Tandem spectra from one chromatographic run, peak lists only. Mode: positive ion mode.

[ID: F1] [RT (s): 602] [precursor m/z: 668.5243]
# Product m/z|intensity
145.100|0.04
163.113|0.31
164.116|0.04
189.162|0.08
313.179|0.21
314.183|0.04
339.159|0.18
357.169|0.07
521.362|0.07
525.425|0.05
539.375|0.13
540.372|0.06
577.463|0.09
579.476|0.13
580.473|0.05
587.447|0.04
605.455|1.00
606.455|0.51
607.457|0.05
623.464|0.42
624.467|0.27
625.468|0.05

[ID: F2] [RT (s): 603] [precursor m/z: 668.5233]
# Product m/z|intensity
163.111|0.31
164.115|0.04
311.161|0.05
313.178|0.21
314.182|0.06
339.158|0.15
357.167|0.06
375.180|0.03
525.428|0.05
539.370|0.15
540.369|0.04
577.460|0.09
578.463|0.04
579.473|0.13
580.479|0.06
587.444|0.05
605.454|1.00
606.457|0.47
607.465|0.09
623.463|0.42
624.465|0.15
625.481|0.03

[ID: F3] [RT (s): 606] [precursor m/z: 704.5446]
# Product m/z|intensity
188.104|0.11
190.122|0.33
240.137|0.11
245.115|0.25
258.152|0.08
276.152|0.16
286.144|1.00
287.144|0.17
304.154|0.38
305.152|0.09
322.164|0.73
323.169|0.16
350.158|0.39
351.163|0.15
434.293|0.54
462.285|0.45
463.292|0.11
464.293|0.08
546.412|0.09
574.413|0.08
591.396|0.08
704.547|0.18

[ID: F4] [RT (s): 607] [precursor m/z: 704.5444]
# Product m/z|intensity
190.124|0.23
235.132|0.06
245.118|0.20
276.161|0.08
286.144|0.80
287.147|0.07
304.152|0.49
305.155|0.13
322.165|1.00
323.168|0.15
332.148|0.08
350.157|0.60
351.166|0.09
434.291|0.47
435.291|0.10
462.284|0.38
463.281|0.08
480.294|0.08
546.415|0.10
592.425|0.07
701.534|0.09
704.543|0.26

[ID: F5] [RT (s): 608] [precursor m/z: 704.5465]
# Product m/z|intensity
176.108|0.10
190.122|0.29
244.140|0.12
245.120|0.20
263.136|0.10
276.157|0.13
281.135|0.09
286.144|0.45
287.147|0.08
304.157|0.43
305.162|0.14
322.167|1.00
323.170|0.11
350.161|0.71
351.159|0.13
416.272|0.11
434.291|0.46
462.283|0.54
463.292|0.17
546.414|0.09
592.417|0.12
704.543|0.23

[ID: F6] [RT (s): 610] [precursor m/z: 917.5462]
# Product m/z|intensity
561.209|0.09
591.265|0.17
592.270|0.06
593.276|0.15
608.265|0.16
609.267|0.15
621.235|0.33
622.233|0.12
639.248|0.17
641.259|0.06
673.305|0.34
674.309|0.18
679.316|0.08
690.302|0.06
691.317|1.00
692.318|0.40
693.322|0.09
843.538|0.06
901.545|0.26
902.554|0.13
903.564|0.34
904.553|0.06

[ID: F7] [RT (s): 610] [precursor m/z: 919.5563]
# Product m/z|intensity
520.246|0.07
591.259|0.20
592.263|0.08
593.274|0.13
594.276|0.06
608.261|0.09
609.273|0.10
610.274|0.06
621.236|0.11
622.236|0.07
639.250|0.05
673.305|0.30
674.302|0.17
679.307|0.06
691.315|1.00
692.314|0.47
693.320|0.12
901.549|0.20
902.554|0.10
903.560|0.31
904.571|0.16
919.556|0.39

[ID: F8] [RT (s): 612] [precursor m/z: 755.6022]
# Product m/z|intensity
110.104|0.05
151.108|0.06
175.150|0.09
189.129|0.07
205.192|0.05
211.147|0.05
213.167|0.07
217.198|0.06
231.172|0.07
251.200|0.06
261.184|0.06
262.187|0.06
267.191|0.05
283.264|0.09
407.358|0.09
411.358|0.05
421.347|0.13
431.378|0.05
439.356|0.10
752.594|0.08
753.556|0.10
755.602|1.00

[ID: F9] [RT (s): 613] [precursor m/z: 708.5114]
# Product m/z|intensity
383.135|0.02
423.360|0.17
424.362|0.04
439.200|0.15
440.208|0.06
495.264|1.00
496.265|0.33
497.269|0.03
551.326|0.93
552.331|0.35
553.331|0.06
607.389|0.65
608.393|0.25
609.396|0.05
663.452|0.38
664.456|0.17
665.458|0.04

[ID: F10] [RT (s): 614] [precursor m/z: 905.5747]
# Product m/z|intensity
109.065|0.07
124.088|0.07
148.089|0.08
165.084|0.10
247.164|0.07
267.254|0.07
295.099|0.08
355.065|0.10
487.218|0.08
534.264|0.07
591.266|0.24
592.264|0.17
593.269|0.28
609.271|0.38
610.263|0.09
626.262|0.08
627.254|0.16
885.564|0.12
887.585|0.10
903.549|0.19
903.687|0.08
905.577|1.00

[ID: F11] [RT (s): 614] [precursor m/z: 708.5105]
# Product m/z|intensity
383.139|0.03
423.361|0.03
439.201|0.19
440.203|0.06
495.264|1.00
496.268|0.31
497.269|0.06
551.326|0.98
552.329|0.34
553.334|0.08
607.389|0.83
608.392|0.32
609.396|0.07
663.452|0.47
664.456|0.23
665.457|0.06

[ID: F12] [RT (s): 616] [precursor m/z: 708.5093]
# Product m/z|intensity
283.262|0.02
383.140|0.03
439.202|0.18
440.207|0.04
495.264|0.99
496.268|0.29
497.272|0.05
551.327|1.00
552.330|0.35
553.332|0.07
607.389|0.77
608.392|0.31
609.395|0.07
663.452|0.44
664.455|0.19
665.459|0.05

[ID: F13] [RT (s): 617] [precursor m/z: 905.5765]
# Product m/z|intensity
519.346|0.04
520.246|0.04
533.252|0.04
575.262|0.04
575.400|0.03
591.257|0.05
592.265|0.05
593.267|0.11
594.278|0.11
615.293|0.03
625.254|0.03
674.307|0.05
675.315|0.95
676.316|0.55
677.318|0.11
678.326|0.04
827.535|0.04
828.547|0.03
887.571|0.08
888.564|0.05
903.562|0.48
905.575|1.00

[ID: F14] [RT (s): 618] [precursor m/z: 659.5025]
# Product m/z|intensity
109.098|0.05
123.112|0.06
147.121|0.04
148.078|0.05
169.119|0.06
189.154|0.04
236.161|0.05
253.103|0.05
254.207|0.04
283.261|0.06
302.180|0.05
347.219|0.12
403.322|0.05
412.334|0.05
419.247|0.06
459.325|1.00
460.329|0.19
477.339|0.08
656.497|0.05
657.365|0.08
657.599|0.05
659.504|0.80

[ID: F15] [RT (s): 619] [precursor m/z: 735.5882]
# Product m/z|intensity
111.081|0.06
123.083|0.04
135.118|0.05
175.146|0.10
189.155|0.05
191.180|0.04
233.185|0.06
281.244|0.04
283.271|0.08
309.280|0.05
331.186|0.06
370.254|0.06
411.351|0.05
416.307|0.06
421.349|0.07
425.370|0.04
717.583|1.00
718.584|0.59
719.581|0.09
732.567|0.05
733.562|0.10
735.586|0.54

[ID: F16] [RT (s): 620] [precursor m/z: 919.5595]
# Product m/z|intensity
492.244|0.17
503.247|0.24
504.238|0.15
519.279|0.15
536.247|0.20
559.241|0.18
563.275|0.27
565.223|0.18
578.287|0.53
591.257|0.17
592.254|0.17
593.261|0.17
604.268|0.17
607.261|0.19
621.232|0.17
622.277|0.29
623.267|0.15
639.283|0.32
641.282|0.30
901.546|0.30
902.562|0.23
919.569|1.00

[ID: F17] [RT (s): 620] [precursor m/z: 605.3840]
# Product m/z|intensity
109.104|0.11
171.123|0.06
181.052|0.07
210.111|0.06
221.224|0.07
269.235|0.05
311.095|0.06
313.114|0.05
339.084|1.00
340.086|0.28
340.353|0.06
383.370|0.06
422.458|0.06
503.322|0.06
563.369|0.13
605.388|0.76

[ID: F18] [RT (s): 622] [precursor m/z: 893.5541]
# Product m/z|intensity
539.243|1.00
540.245|0.39
541.246|0.12
550.256|0.08
555.250|0.04
584.246|0.04
591.292|0.04
595.287|0.04
607.253|0.05
610.276|0.09
611.277|0.05
615.255|0.29
616.250|0.11
617.280|0.04
811.524|0.05
812.513|0.04
871.538|0.14
872.550|0.08
889.556|0.13
890.546|0.11
891.597|0.06
893.551|0.21

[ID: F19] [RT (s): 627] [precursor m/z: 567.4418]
# Product m/z|intensity
150.134|0.06
154.132|0.06
163.144|0.05
189.159|0.13
191.186|0.08
203.177|0.06
215.184|0.06
282.260|0.09
284.299|0.08
301.143|0.71
302.146|0.23
322.133|0.05
424.364|0.05
476.364|0.05
567.439|1.00

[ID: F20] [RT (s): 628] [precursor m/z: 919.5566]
# Product m/z|intensity
477.266|0.17
503.243|0.12
506.267|0.23
507.271|0.15
518.234|0.18
519.271|0.12
535.261|0.20
536.235|0.13
563.263|0.32
564.268|0.15
578.290|0.56
579.289|0.29
591.262|0.26
604.264|0.20
609.273|0.17
622.278|0.42
623.286|0.14
639.281|0.14
901.548|0.32
902.545|0.27
917.542|0.16
919.555|1.00

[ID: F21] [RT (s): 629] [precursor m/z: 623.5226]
# Product m/z|intensity
111.116|0.04
133.085|0.04
149.093|0.05
191.177|0.04
269.940|0.04
270.996|0.05
289.937|0.07
293.301|0.07
340.360|0.04
393.971|0.06
411.974|0.04
413.976|0.05
415.972|0.06
455.982|0.07
475.991|0.16
477.977|0.09
494.000|0.05
540.003|0.29
541.006|0.05
558.010|0.05
621.439|0.06
623.520|1.00

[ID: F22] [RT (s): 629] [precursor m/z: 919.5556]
# Product m/z|intensity
477.266|0.20
491.244|0.14
506.268|0.27
507.272|0.12
535.237|0.13
535.269|0.16
536.241|0.15
563.266|0.34
564.266|0.16
578.287|0.66
579.290|0.23
591.258|0.21
604.270|0.16
605.270|0.13
609.269|0.11
622.277|0.45
623.281|0.17
651.280|0.13
901.545|0.36
902.552|0.25
903.552|0.12
919.557|1.00

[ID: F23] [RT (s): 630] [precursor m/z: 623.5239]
# Product m/z|intensity
180.145|0.05
191.963|0.07
204.973|0.06
254.938|0.06
283.258|0.06
311.947|0.08
371.972|0.06
393.971|0.13
413.978|0.07
415.973|0.08
455.981|0.11
476.001|0.18
477.986|0.16
478.969|0.09
519.982|0.07
539.999|0.33
540.997|0.14
558.015|0.23
559.013|0.14
603.440|0.08
621.453|0.07
623.522|1.00

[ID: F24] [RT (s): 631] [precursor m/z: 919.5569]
# Product m/z|intensity
477.263|0.27
491.243|0.15
506.268|0.27
518.231|0.20
519.279|0.13
535.237|0.15
535.266|0.17
536.242|0.13
549.249|0.12
563.266|0.33
564.266|0.16
578.289|0.63
579.291|0.25
591.258|0.22
604.265|0.17
609.269|0.15
622.278|0.37
623.281|0.17
651.280|0.12
901.544|0.30
902.552|0.28
919.557|1.00

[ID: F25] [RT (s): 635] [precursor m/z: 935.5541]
# Product m/z|intensity
348.122|0.06
477.257|0.07
503.246|1.00
504.246|0.31
505.246|0.17
552.231|0.09
564.263|0.07
575.244|0.08
606.266|0.08
607.241|0.11
607.282|0.15
608.254|0.09
625.295|0.07
649.302|0.12
655.273|0.08
693.293|0.85
694.297|0.31
695.293|0.15
873.636|0.06
931.628|0.06
933.597|0.11
935.565|0.43

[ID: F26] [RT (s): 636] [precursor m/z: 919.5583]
# Product m/z|intensity
476.259|0.05
503.243|0.06
531.236|0.18
559.233|0.08
565.251|0.06
579.254|0.06
580.263|0.06
591.259|1.00
592.264|0.42
593.272|0.09
607.255|0.12
608.262|0.07
625.263|0.05
639.282|0.17
640.290|0.10
659.293|0.14
660.286|0.06
677.298|0.41
678.298|0.19
886.550|0.05
917.558|0.07
919.553|0.25

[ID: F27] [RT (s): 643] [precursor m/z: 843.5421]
# Product m/z|intensity
109.063|0.05
151.106|0.03
256.117|0.03
307.157|0.03
347.182|0.03
385.394|0.03
437.297|0.03
478.322|0.03
503.246|0.63
504.246|0.26
505.244|0.05
521.254|0.14
522.256|0.05
564.242|0.04
565.248|1.00
566.255|0.32
567.252|0.12
568.256|0.03
620.984|0.03
841.602|0.03
841.665|0.04
843.543|0.10

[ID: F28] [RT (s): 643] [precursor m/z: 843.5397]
# Product m/z|intensity
109.098|0.04
173.137|0.02
207.137|0.02
221.129|0.02
261.153|0.02
339.321|0.02
385.238|0.02
387.260|0.02
411.261|0.02
484.430|0.02
491.217|0.02
503.244|0.46
504.249|0.19
521.250|0.07
522.250|0.08
523.251|0.02
564.233|0.07
565.244|1.00
566.250|0.38
567.265|0.05
723.378|0.02
741.531|0.02

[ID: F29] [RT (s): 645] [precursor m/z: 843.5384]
# Product m/z|intensity
109.092|0.03
112.089|0.04
155.082|0.04
166.131|0.03
177.132|0.04
232.130|0.03
263.118|0.03
271.247|0.03
310.325|0.03
397.193|0.03
475.241|0.04
503.243|0.67
504.245|0.19
505.257|0.06
519.240|0.03
521.256|0.10
522.238|0.04
547.242|0.04
565.245|1.00
566.248|0.33
567.251|0.13
785.603|0.03

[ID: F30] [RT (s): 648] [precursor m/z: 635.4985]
# Product m/z|intensity
109.102|0.03
141.067|0.02
175.150|0.03
203.178|0.02
292.263|0.02
421.341|0.06
445.342|0.04
446.342|0.03
617.490|1.00
617.832|0.02
618.495|0.46
619.497|0.12
620.515|0.03
635.501|0.30

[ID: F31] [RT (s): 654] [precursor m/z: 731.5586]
# Product m/z|intensity
105.069|0.02
127.144|0.02
139.033|0.03
147.114|0.02
149.057|0.02
189.164|0.03
191.189|0.02
219.179|0.02
231.205|0.02
269.162|0.02
325.201|0.03
362.253|0.04
394.251|0.03
411.359|0.03
420.335|0.02
431.323|0.03
432.329|0.02
475.320|0.10
494.326|0.02
505.349|0.02
728.383|0.02
731.556|1.00

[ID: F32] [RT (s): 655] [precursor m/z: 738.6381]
# Product m/z|intensity
113.083|0.05
149.136|0.08
163.150|0.04
177.053|0.05
217.153|0.06
219.178|0.06
233.191|0.05
239.056|0.12
253.225|0.04
271.230|0.11
283.166|0.06
397.373|0.05
423.360|1.00
424.362|0.35
425.368|0.08
437.336|0.05
472.315|0.04
492.384|0.05
678.594|0.05
719.588|0.05
735.583|0.25
736.591|0.05

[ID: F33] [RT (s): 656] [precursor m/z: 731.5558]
# Product m/z|intensity
134.066|0.02
149.093|0.03
171.109|0.02
193.166|0.02
202.118|0.02
207.147|0.02
243.214|0.02
274.094|0.02
293.211|0.05
311.299|0.04
313.144|0.02
411.358|0.02
431.332|0.03
463.348|0.02
475.312|0.12
476.318|0.06
494.333|0.02
517.338|0.02
715.553|0.02
729.547|0.02
729.608|0.02
731.557|1.00

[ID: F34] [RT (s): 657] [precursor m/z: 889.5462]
# Product m/z|intensity
533.217|0.20
534.223|0.06
551.230|0.05
552.228|0.02
561.213|0.07
562.213|0.02
593.238|1.00
594.240|0.35
595.246|0.08
610.241|0.08
611.249|0.41
612.252|0.18
613.255|0.04
887.567|0.04
889.549|0.05

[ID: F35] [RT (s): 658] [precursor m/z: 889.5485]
# Product m/z|intensity
517.223|0.04
533.216|0.30
534.217|0.09
550.223|0.05
551.228|0.05
552.233|0.03
561.216|0.09
562.224|0.04
592.245|0.02
593.241|1.00
594.245|0.38
595.246|0.06
609.242|0.02
610.245|0.10
611.251|0.44
612.254|0.20
613.262|0.06
871.544|0.05
885.556|0.06
886.550|0.05
887.559|0.06
889.538|0.05

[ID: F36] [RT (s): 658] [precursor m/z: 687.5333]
# Product m/z|intensity
115.093|0.03
121.110|0.04
131.085|0.02
137.098|0.02
224.130|0.02
233.182|0.02
255.214|0.02
296.250|0.03
318.174|0.02
340.285|0.02
383.329|0.02
423.360|0.02
459.324|0.93
460.324|0.32
461.340|0.07
462.329|0.02
477.328|0.03
501.298|0.02
543.205|0.03
547.421|0.02
685.574|0.03
687.532|1.00

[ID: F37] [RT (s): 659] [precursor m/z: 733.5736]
# Product m/z|intensity
133.976|0.03
145.097|0.03
191.179|0.04
203.180|0.04
205.189|0.05
207.222|0.03
293.209|1.00
294.216|0.17
295.213|0.05
311.291|0.16
312.300|0.07
423.362|0.04
427.405|0.06
445.345|0.05
460.320|0.03
482.364|0.04
483.385|0.04
485.239|0.03
715.559|0.33
716.561|0.19
731.557|0.20
733.575|0.14

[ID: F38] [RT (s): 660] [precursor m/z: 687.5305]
# Product m/z|intensity
341.282|0.02
459.321|1.00
460.323|0.29
461.327|0.05
500.352|0.03
687.530|0.89

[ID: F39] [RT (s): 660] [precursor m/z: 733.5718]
# Product m/z|intensity
123.119|0.02
145.100|0.03
205.205|0.03
219.177|0.04
221.234|0.03
241.154|0.03
251.195|0.02
293.209|1.00
294.212|0.14
295.214|0.02
311.297|0.19
423.351|0.04
437.340|0.04
447.357|0.04
483.382|0.03
688.527|0.03
689.537|0.04
715.563|0.44
716.565|0.21
717.570|0.05
731.554|0.07
733.562|0.12

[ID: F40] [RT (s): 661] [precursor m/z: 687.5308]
# Product m/z|intensity
459.322|0.95
460.324|0.29
461.325|0.11
500.350|0.04
687.530|1.00

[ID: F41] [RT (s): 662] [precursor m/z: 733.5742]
# Product m/z|intensity
119.087|0.04
121.106|0.04
135.121|0.04
149.137|0.04
161.135|0.04
177.166|0.04
186.136|0.04
205.194|0.05
207.129|0.04
213.167|0.04
214.124|0.05
253.207|0.04
293.209|1.00
294.211|0.22
311.302|0.07
447.364|0.06
715.557|0.42
716.571|0.29
717.560|0.10
731.571|0.07
731.625|0.10
733.574|0.23

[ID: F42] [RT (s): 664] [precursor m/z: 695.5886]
# Product m/z|intensity
95.086|0.23
139.077|0.09
139.112|0.08
149.135|0.10
161.100|0.12
179.143|0.10
193.119|0.08
201.169|0.08
203.185|0.09
217.160|0.09
231.183|0.09
233.185|0.08
243.165|0.11
267.215|0.09
273.229|0.12
287.229|0.16
301.137|0.09
378.246|0.11
405.352|0.09
423.366|1.00
424.370|0.27
692.574|0.10

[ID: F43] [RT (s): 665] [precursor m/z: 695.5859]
# Product m/z|intensity
105.072|0.06
107.087|0.04
163.152|0.05
197.127|0.06
203.183|0.06
214.154|0.04
217.157|0.07
218.116|0.05
219.172|0.04
231.212|0.05
259.176|0.04
273.228|0.05
274.992|0.04
303.234|0.04
313.297|0.05
367.041|0.04
379.276|0.04
423.368|0.31
424.349|0.06
692.567|0.06
693.611|0.05
695.582|1.00

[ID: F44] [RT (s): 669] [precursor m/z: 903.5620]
# Product m/z|intensity
503.246|0.09
545.217|0.27
546.216|0.17
573.186|0.09
573.241|0.09
591.262|0.27
592.261|0.12
605.238|1.00
606.242|0.52
607.267|0.17
608.248|0.09
609.263|0.17
610.259|0.09
622.221|0.06
623.249|0.34
624.263|0.11
625.262|0.11
825.517|0.10
885.560|0.27
886.555|0.17
887.576|0.07
903.569|0.61

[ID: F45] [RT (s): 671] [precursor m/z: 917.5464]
# Product m/z|intensity
157.122|0.07
165.073|0.06
233.110|0.06
346.350|0.06
349.299|0.06
533.221|0.07
554.260|0.08
577.306|0.06
593.245|0.06
604.259|0.07
605.245|0.11
606.242|0.09
607.254|0.12
608.257|0.11
621.236|0.32
622.241|0.16
623.235|0.09
639.247|1.00
640.243|0.39
641.259|0.11
642.254|0.09
917.541|0.18

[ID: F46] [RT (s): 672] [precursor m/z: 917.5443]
# Product m/z|intensity
97.101|0.04
165.123|0.04
173.167|0.04
249.152|0.03
333.148|0.04
503.289|0.03
518.830|0.04
562.206|0.06
580.227|0.04
605.234|0.04
607.233|0.07
608.251|0.04
621.240|0.36
622.236|0.09
623.238|0.04
638.228|0.04
639.244|1.00
640.253|0.56
641.254|0.14
642.253|0.08
899.536|0.06
917.552|0.25

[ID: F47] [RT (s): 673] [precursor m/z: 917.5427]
# Product m/z|intensity
124.116|0.06
180.107|0.09
200.155|0.07
267.108|0.09
285.259|0.06
307.117|0.07
427.309|0.06
549.268|0.06
564.235|0.08
589.211|0.08
621.238|0.41
622.240|0.18
623.259|0.11
624.245|0.06
639.248|1.00
640.246|0.39
641.238|0.11
641.290|0.06
917.535|0.28

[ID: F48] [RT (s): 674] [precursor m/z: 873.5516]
# Product m/z|intensity
179.073|0.04
179.103|0.03
185.134|0.04
274.087|0.03
331.210|0.04
355.056|0.04
443.281|0.04
462.211|0.04
503.241|0.08
534.275|0.04
535.234|0.71
536.242|0.22
537.250|0.05
592.279|0.05
594.245|0.34
595.257|1.00
596.258|0.40
597.261|0.09
716.379|0.04
856.506|0.04
871.586|0.03
873.550|0.49

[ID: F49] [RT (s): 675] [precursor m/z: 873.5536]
# Product m/z|intensity
503.242|0.03
521.233|0.02
522.224|0.02
535.236|0.54
536.241|0.13
537.232|0.02
593.275|0.04
594.252|0.21
595.255|1.00
596.260|0.30
597.266|0.07
873.553|0.30

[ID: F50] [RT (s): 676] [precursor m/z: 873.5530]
# Product m/z|intensity
535.233|0.47
536.233|0.20
537.244|0.03
567.261|0.03
593.267|0.03
594.246|0.25
595.255|1.00
596.255|0.38
597.262|0.07
873.551|0.33

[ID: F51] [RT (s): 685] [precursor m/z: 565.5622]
# Product m/z|intensity
164.106|0.03
281.292|0.07
282.278|1.00
283.284|0.14
299.305|0.11
300.308|0.06
309.326|0.14
310.308|0.97
311.311|0.23
312.322|0.04
327.336|0.16
328.344|0.05
563.505|0.03
565.561|0.04

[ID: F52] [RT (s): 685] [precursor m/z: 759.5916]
# Product m/z|intensity
111.120|0.05
171.110|0.05
203.175|0.06
209.107|0.05
315.126|0.06
319.224|1.00
320.227|0.19
321.238|0.07
322.255|0.06
395.367|0.05
417.150|0.05
555.428|0.05
565.235|0.05
689.540|0.05
719.610|0.06
722.506|0.05
741.568|0.29
741.636|0.06
742.577|0.15
743.596|0.08
757.603|0.07
759.583|0.20

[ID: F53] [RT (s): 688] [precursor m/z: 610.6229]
# Product m/z|intensity
147.089|0.02
197.105|0.02
281.294|0.21
282.279|1.00
283.280|0.16
284.297|0.02
299.308|0.41
300.314|0.07
301.314|0.02
309.329|0.25
310.311|1.00
311.319|0.24
312.325|0.03
327.338|0.35
328.344|0.09
565.569|0.15
607.525|0.07
608.527|0.04

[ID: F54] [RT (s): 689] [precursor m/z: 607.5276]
# Product m/z|intensity
153.093|0.04
154.086|0.05
159.121|0.05
281.290|0.26
282.279|1.00
299.309|0.43
309.328|0.20
310.308|1.00
311.309|0.11
316.114|0.04
327.332|0.33
328.331|0.04
565.564|0.06
566.568|0.06
604.436|0.05
605.482|0.04
607.534|0.30

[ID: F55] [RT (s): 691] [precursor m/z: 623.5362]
# Product m/z|intensity
109.104|0.05
137.135|0.10
175.112|0.05
187.146|0.11
191.175|0.09
199.150|0.09
201.165|0.06
217.159|0.07
217.190|0.05
229.193|0.05
245.191|0.05
268.943|0.04
300.291|0.05
335.269|0.04
353.949|0.04
405.354|0.19
406.350|0.13
423.358|0.08
455.995|0.09
477.984|0.12
539.999|0.20
622.030|1.00

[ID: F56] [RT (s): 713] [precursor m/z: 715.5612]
# Product m/z|intensity
95.087|0.03
109.103|0.03
133.102|0.03
231.131|0.02
269.229|0.02
399.316|0.02
421.349|0.04
422.354|0.04
422.396|0.03
439.354|0.05
453.213|0.02
459.323|1.00
460.323|0.35
461.332|0.07
500.354|0.03
713.596|0.02
715.561|0.96

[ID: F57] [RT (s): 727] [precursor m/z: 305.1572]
# Product m/z|intensity
178.050|0.05
186.098|0.08
212.231|0.06
286.188|0.06
289.033|0.07
305.160|1.00

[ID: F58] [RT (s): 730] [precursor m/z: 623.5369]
# Product m/z|intensity
189.163|0.03
233.189|0.03
287.238|0.05
331.957|0.02
351.964|0.03
393.967|0.03
423.360|0.02
455.984|0.03
475.994|0.04
477.992|0.04
540.007|0.16
558.019|0.04
622.029|1.00
623.539|0.14

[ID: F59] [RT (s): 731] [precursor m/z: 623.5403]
# Product m/z|intensity
177.165|0.03
233.194|0.02
287.240|0.02
289.942|0.02
393.971|0.04
415.972|0.03
455.989|0.03
475.994|0.04
477.993|0.06
540.006|0.14
558.015|0.04
622.030|1.00
623.540|0.08

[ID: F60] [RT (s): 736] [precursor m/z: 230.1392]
# Product m/z|intensity
104.050|0.04
107.062|0.14
124.087|0.21
125.093|0.07
128.053|0.05
131.058|0.09
132.080|0.04
136.083|0.04
138.971|0.04
147.073|0.05
148.087|1.00
148.944|0.05
149.085|0.33
172.088|0.06
173.082|0.05
175.039|0.04
178.989|0.05
189.111|0.36
190.101|0.13
212.229|0.05
213.120|0.04
230.138|0.96

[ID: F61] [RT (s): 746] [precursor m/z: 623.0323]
# Product m/z|intensity
287.949|0.04
289.942|0.07
290.926|0.04
291.940|0.04
329.956|0.05
331.954|0.11
351.960|0.08
353.955|0.04
393.971|0.18
395.966|0.04
413.977|0.14
415.972|0.16
455.988|0.21
457.984|0.05
475.995|0.21
477.989|0.41
478.990|0.05
540.006|1.00
541.011|0.11
558.017|0.32
623.031|0.93

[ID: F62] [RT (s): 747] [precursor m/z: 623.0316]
# Product m/z|intensity
245.936|0.07
289.943|0.06
291.940|0.05
311.950|0.05
329.957|0.04
331.954|0.09
333.949|0.04
351.961|0.09
353.955|0.05
393.970|0.26
395.966|0.04
413.977|0.15
415.972|0.16
455.987|0.17
457.986|0.06
475.992|0.20
477.988|0.36
478.985|0.05
540.006|1.00
541.009|0.14
558.016|0.36
623.031|0.99

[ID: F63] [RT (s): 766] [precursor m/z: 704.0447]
# Product m/z|intensity
117.964|0.06
165.022|0.05
230.888|0.08
235.097|0.07
306.144|0.05
312.948|0.06
354.004|0.05
355.846|0.05
365.155|0.06
433.948|0.05
451.825|0.06
480.225|0.08
523.816|0.06
540.002|0.10
562.914|0.05
583.232|0.05
602.013|0.11
609.643|0.06
622.037|0.12
624.069|0.06
644.011|1.00
645.009|0.24

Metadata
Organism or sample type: Atta texana
Instrument: maXis
Run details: setting: fungus garden layer C; extract: dichloromethane-methanol (2:1); material: fungus garden; method: C18 reversed phase LC, maXis Q-TOF, ESI positive
Study: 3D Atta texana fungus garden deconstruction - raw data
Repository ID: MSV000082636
